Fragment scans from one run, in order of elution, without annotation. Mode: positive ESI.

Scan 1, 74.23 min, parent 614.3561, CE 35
595.5781	9999;
597.4532	7031;
596.3835	5649;
567.5014	2832;
568.3035	2680;
539.2801	2580;
273.2501	2342;
577.5656	2026;
223.2623	1920;
295.2535	1827;
541.7230	1816;
593.4672	1687;
578.2437	1686;
272.2797	1656;
401.7679	1620;
507.9474	1609;
415.2048	1557;
428.3815	1455;
537.0550	1350;
370.4461	1276;
552.2935	1244;
604.8907	1230;
551.3099	1229;
585.1563	1220;
575.3530	1117;
380.3528	1096;
440.2782	1042;
479.2722	1013;
573.0745	991;
486.1989	988;
453.4081	956;
414.3165	951;
278.9316	918;
439.5108	857;
557.2163	836;
345.2115	802

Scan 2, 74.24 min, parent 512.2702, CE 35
493.8157	9999;
418.0405	5092;
495.3257	4055;
466.0647	3842;
481.3422	3801;
432.2930	3789;
491.1031	3078;
452.4388	3020;
205.9640	3005;
384.1301	2837;
504.0500	2837;
469.1943	2666;
488.0057	2622;
433.8366	2512;
284.0538	2448;
441.3270	2428;
395.2742	2306;
476.4625	2279;
287.1186	2257;
466.9443	2234;
293.3194	2171;
397.1427	2003;
502.8688	1952;
391.2976	1946;
479.4822	1859;
449.1011	1844;
383.1844	1797;
332.0034	1680;
254.1353	1666;
413.3737	1615;
470.7984	1512;
443.8875	1504;
363.3347	1399;
294.1923	1349;
385.2320	1332;
237.1355	1164

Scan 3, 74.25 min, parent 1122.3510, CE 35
990.1785	9999;
890.1782	3662;
878.4426	3527;
991.1665	3247;
891.0496	1310;
790.2432	938;
678.2293	911;
777.9786	732;
778.6164	696;
455.1741	667;
441.0656	633;
689.3779	536;
665.7745	432;
1082.8903	383;
791.1837	373;
916.1102	339;
766.3339	322

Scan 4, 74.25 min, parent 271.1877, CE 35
253.2101	9999;
235.1296	1077;
128.9858	896;
230.0447	868;
209.0931	753;
157.0024	695;
142.9171	662;
211.0804	632;
171.1969	627;
225.0635	545;
154.9330	495;
147.1845	474;
193.1420	463;
133.1508	385;
261.8847	319;
108.9486	301;
215.1534	301

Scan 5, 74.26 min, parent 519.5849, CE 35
501.3027	9999;
502.6768	6005;
490.2434	3017;
473.8773	2983;
475.4435	1764;
445.1882	1666;
478.0389	1472;
469.4706	1443;
483.3503	1413;
464.9365	1371;
408.2965	1273;
497.5230	1261;
460.8324	1247;
441.9776	1207;
485.0999	1193;
479.1075	1186;
446.1755	1180;
473.0711	1034;
253.2114	1033;
413.2397	1030;
190.8714	980;
463.0496	937;
427.4201	873;
300.3003	797;
177.9742	790;
488.3890	777;
303.3123	773;
212.0753	772;
419.4682	768;
448.3904	751;
476.5057	748;
357.3911	746;
455.0182	732;
501.9995	696;
415.0134	643;
486.6729	635

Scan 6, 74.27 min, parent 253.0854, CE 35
151.0310	9999;
238.2060	1540;
129.0061	1394;
225.0013	1033;
196.9831	832;
152.0340	702;
179.1874	615;
167.0892	609;
235.1884	427;
165.1761	382

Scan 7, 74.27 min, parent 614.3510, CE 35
596.3820	9999;
595.6878	3730;
578.5001	3632;
597.3347	3369;
568.6257	2756;
505.7202	2362;
556.4817	2074;
317.3040	1710;
515.5476	1676;
195.0663	1622;
555.1022	1595;
335.1121	1590;
406.1548	1576;
550.1089	1498;
564.6550	1301;
340.9681	1222;
360.3946	1188;
510.4560	1186;
570.6849	1083;
404.3360	1011;
469.3693	1004;
495.7383	994;
304.7308	962;
267.2943	926;
447.2186	870;
598.3855	832;
552.8826	757;
275.3413	737;
603.5070	724;
253.1313	713;
440.1174	692;
335.9628	674;
457.3544	671;
501.4045	651;
581.2691	587;
344.0744	585

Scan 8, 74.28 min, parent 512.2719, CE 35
494.5312	9999;
495.5126	3964;
493.7097	3921;
446.9580	2336;
492.5731	2174;
503.2547	2020;
465.8488	1797;
484.2339	1703;
455.3032	1510;
241.1659	1476;
390.7027	1399;
466.5274	1382;
467.2680	1299;
399.8058	1116;
457.7977	1082;
219.1949	1067;
509.2136	1057;
431.1348	970;
336.6932	851;
458.9391	850;
234.0294	811;
403.6636	750;
476.5223	682;
248.2354	666;
365.3570	663;
302.3526	541;
216.2416	456;
414.2637	454;
430.3895	443;
477.5800	424;
186.9347	376;
426.1090	350

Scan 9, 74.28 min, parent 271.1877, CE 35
253.1423	9999;
147.1044	1455;
157.0855	1300;
229.1903	1000;
129.1035	803;
171.0195	761;
193.2243	702;
143.0678	634;
262.3056	625;
165.1248	624;
211.1651	564;
229.9871	516;
226.7737	501;
225.1306	430;
187.2265	423;
175.1458	383;
217.2197	337;
214.8180	302

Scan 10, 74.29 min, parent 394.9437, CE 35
377.3010	9999;
319.3218	890;
353.2652	591;
348.2547	527;
282.2451	506;
351.2023	484;
354.1420	483;
280.8613	389;
335.3178	301

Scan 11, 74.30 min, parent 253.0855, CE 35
151.0036	9999;
238.1086	2217;
225.0688	1284;
128.9811	839;
197.1995	632;
167.0959	598;
235.0723	596;
152.0339	514;
239.2411	322

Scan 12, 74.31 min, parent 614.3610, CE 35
596.3361	9999;
595.1527	5727;
573.0006	3596;
597.2872	3366;
358.3853	2964;
611.9285	2275;
395.9557	2060;
493.8499	1959;
600.9855	1463;
567.9026	1398;
604.9925	1398;
579.0760	1366;
605.8519	1350;
578.2310	1344;
479.3701	1297;
562.9594	1276;
565.5638	1271;
309.1582	1247;
361.1156	1031;
393.3586	1030;
271.1389	956;
321.3360	886;
514.6654	861;
369.3994	774;
511.9839	724;
362.2069	643;
551.5276	636;
181.1249	616;
488.2667	534;
525.7134	533;
237.0374	519;
465.8570	514;
570.4601	513;
344.0970	478;
249.1544	457;
279.0556	454

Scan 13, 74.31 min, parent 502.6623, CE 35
485.4781	9999;
484.8124	5956;
484.0826	4394;
353.2889	4043;
456.1591	2800;
461.0517	2304;
493.8895	1759;
307.8347	1711;
457.4991	1550;
425.2924	1321;
449.4375	1300;
445.4052	1127;
477.9404	1070;
364.8405	1030;
466.2968	801;
442.2744	787;
441.4878	767;
402.3124	741;
483.1162	723;
303.1769	686;
475.1755	683;
253.8833	620;
447.4300	565;
349.2229	551;
251.7230	529;
428.3144	474;
467.1620	468;
190.9402	466;
234.8654	405;
474.0408	405;
417.4720	401;
249.9580	401;
289.1094	385;
363.1434	362;
319.3749	324;
359.4177	307

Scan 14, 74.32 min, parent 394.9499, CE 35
377.2620	9999;
376.2293	1189;
385.3757	644;
334.2207	467;
215.1101	453;
267.2538	446;
337.2401	409;
341.3221	407;
251.2765	323;
237.1489	307;
358.3838	301

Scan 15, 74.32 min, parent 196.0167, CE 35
155.0104	9999;
137.9532	6093;
184.2237	2905;
177.1251	1858;
178.0266	1631;
138.9735	897;
151.9238	530;
153.0466	516;
151.1167	515;
167.1587	446;
186.8682	358;
168.1787	357;
109.9295	327;
149.1694	322;
134.9704	310;
97.0441	307

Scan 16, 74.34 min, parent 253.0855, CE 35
253.0840	9999;
150.9650	1930;
238.0323	496;
152.0386	333;
129.0162	197;
225.0475	162;
197.0465	131;
239.0244	86;
169.0041	68;
167.0845	64;
185.1395	61

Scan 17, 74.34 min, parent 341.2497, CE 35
323.2702	9999;
247.2855	546;
121.1384	475;
135.1149	324

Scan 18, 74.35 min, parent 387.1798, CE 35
369.2976	9999;
368.4173	8974;
281.0360	8217;
126.9906	4184;
118.8991	3083;
351.2286	2773;
263.0517	2751;
223.1066	2741;
315.3175	2134;
378.4160	1876;
137.0607	1781;
211.2238	1764;
233.1844	1710;
239.0662	1559;
255.1741	1431;
265.2451	1359;
343.3538	1295;
181.1529	1244;
346.1629	1096;
271.1511	1033;
182.8459	992;
160.1497	985;
317.2641	982;
287.2031	980;
171.1010	878;
244.9911	878;
275.2487	848;
344.0085	803;
299.0912	783;
289.2591	752;
364.9865	735;
203.1615	734;
257.3172	719;
337.3690	673;
311.3743	640;
309.2953	590

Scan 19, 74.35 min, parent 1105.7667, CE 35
1087.6975	9999;
1059.2789	7572;
992.1361	4238;
1102.3650	3110;
795.5957	2871;
999.8016	2418;
1089.4508	1501

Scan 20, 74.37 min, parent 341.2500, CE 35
323.2250	9999;
247.2952	469;
135.0815	363;
121.0867	316

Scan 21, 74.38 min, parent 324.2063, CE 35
268.1652	9999

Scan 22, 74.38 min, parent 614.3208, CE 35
595.2850	9999;
577.3239	7016;
573.0692	5561;
581.1288	5165;
596.0454	5136;
590.0272	3474;
570.9107	3110;
427.3443	2807;
411.3227	2724;
573.9886	2710;
599.1672	2671;
464.9232	2439;
575.6035	2373;
578.6619	2081;
555.6902	2042;
417.2454	1885;
248.1401	1805;
569.2722	1786;
579.2620	1640;
603.3774	1581;
237.1049	1465;
413.1840	1435;
466.5337	1350;
193.1661	1329;
582.4322	1175;
395.0647	1150;
571.5792	1108;
544.3594	1012;
224.9789	882;
412.3210	853;
550.2543	848;
414.9208	825;
278.1268	817;
577.9588	786;
257.1542	751;
600.6912	721

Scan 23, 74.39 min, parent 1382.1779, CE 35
1115.6232	9999;
1363.4484	6821;
1228.7648	4274

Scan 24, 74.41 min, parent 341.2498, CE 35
323.2821	9999;
247.2607	527;
135.0774	416;
305.2628	360;
121.0254	331

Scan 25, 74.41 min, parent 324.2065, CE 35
268.1744	9999;
212.0362	379

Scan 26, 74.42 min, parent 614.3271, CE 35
596.2579	9999;
595.6170	8290;
568.4301	5556;
605.8215	5273;
582.4304	3635;
596.9604	3486;
500.4450	3310;
567.7043	3303;
579.0402	2737;
551.5339	2499;
441.2505	2472;
607.2443	1907;
573.3096	1770;
597.9591	1692;
538.5375	1654;
553.6765	1653;
265.2731	1478;
486.3342	1434;
227.0150	1413;
306.3218	1355;
463.0952	1213;
586.5802	1158;
569.7015	1157;
385.3500	1086;
356.3305	1039;
395.0284	967;
373.9619	961;
409.2960	909;
489.1647	906;
499.4234	889;
244.2283	886;
467.1243	835;
414.1548	819;
554.9345	740;
481.3730	695;
550.4778	668

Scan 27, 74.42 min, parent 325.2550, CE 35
269.2603	9999;
307.3391	2319;
213.0604	324

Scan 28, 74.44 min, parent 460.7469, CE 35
442.1878	9999;
443.4908	6376;
397.3331	2946;
419.2939	2207;
310.1544	2110;
405.1546	1878;
414.4110	1822;
452.4296	1792;
444.5296	1509;
401.3576	1442;
355.2682	1197;
412.1596	1094;
433.4823	1045;
312.0884	1029;
299.0011	940;
424.7875	705;
191.1100	688;
398.2950	688;
385.9642	628;
403.1360	607;
415.2743	561;
387.1088	559;
430.7584	557;
447.0998	540;
376.0430	536;
331.2983	529;
426.2710	527;
344.0411	526;
356.0604	521;
207.1734	520;
269.0065	484;
413.8061	471;
294.1202	463;
205.1983	401;
245.1524	401;
133.0336	370

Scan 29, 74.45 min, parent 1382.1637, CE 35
809.3055	9999;
1294.1141	2352;
1363.8096	2076;
1369.8708	1736

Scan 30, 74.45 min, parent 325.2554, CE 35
269.1910	9999;
268.1602	3901;
307.3262	2495;
247.2274	880;
267.0050	397;
211.0331	305

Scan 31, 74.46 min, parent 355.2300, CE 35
337.2513	9999;
313.7631	4245;
326.3706	3415;
327.3674	510;
243.2373	499;
319.2222	459;
225.0770	458;
267.1545	355

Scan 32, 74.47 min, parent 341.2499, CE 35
325.2202	9999

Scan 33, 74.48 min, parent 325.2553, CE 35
269.1577	9999;
268.1539	3293;
307.3253	2284;
171.0364	317;
169.0478	306

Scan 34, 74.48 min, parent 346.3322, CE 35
328.3309	9999;
310.2681	1682;
122.1616	1438;
329.0715	786;
304.9469	580

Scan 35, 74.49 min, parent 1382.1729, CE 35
1226.0677	9999;
1224.7002	6629;
1180.6400	5744;
1294.8608	5506;
410.8867	5442;
1318.2161	3870;
1364.0833	3138

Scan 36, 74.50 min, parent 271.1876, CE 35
253.0838	9999;
154.9102	929;
147.0893	843;
193.1371	741;
165.1950	548;
225.1765	543;
229.0383	541;
171.1004	541;
129.1224	488;
133.1722	397;
143.0726	373;
230.1238	346;
157.0874	334;
243.2404	328;
108.9362	314;
215.2079	300

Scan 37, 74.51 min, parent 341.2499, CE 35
325.3863	9999;
314.3895	599;
307.2188	429

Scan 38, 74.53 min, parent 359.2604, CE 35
341.2609	9999;
251.3140	890;
265.3320	711;
323.2958	589;
313.2411	504;
342.3182	387;
202.2032	304

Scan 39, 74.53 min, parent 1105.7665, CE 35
1048.5990	9999;
1075.6896	8070;
1017.1372	6513;
1061.6689	5551;
1079.4690	2812;
737.9169	2167;
1043.8567	1828;
1083.6384	1764

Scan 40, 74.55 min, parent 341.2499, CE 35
325.3690	9999;
314.3650	740;
307.1265	464

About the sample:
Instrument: LTQ-FT (Thermo Fisher Scientific)
Sample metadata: blank or medium control
Study: LC-MS analysis of parsley
Repository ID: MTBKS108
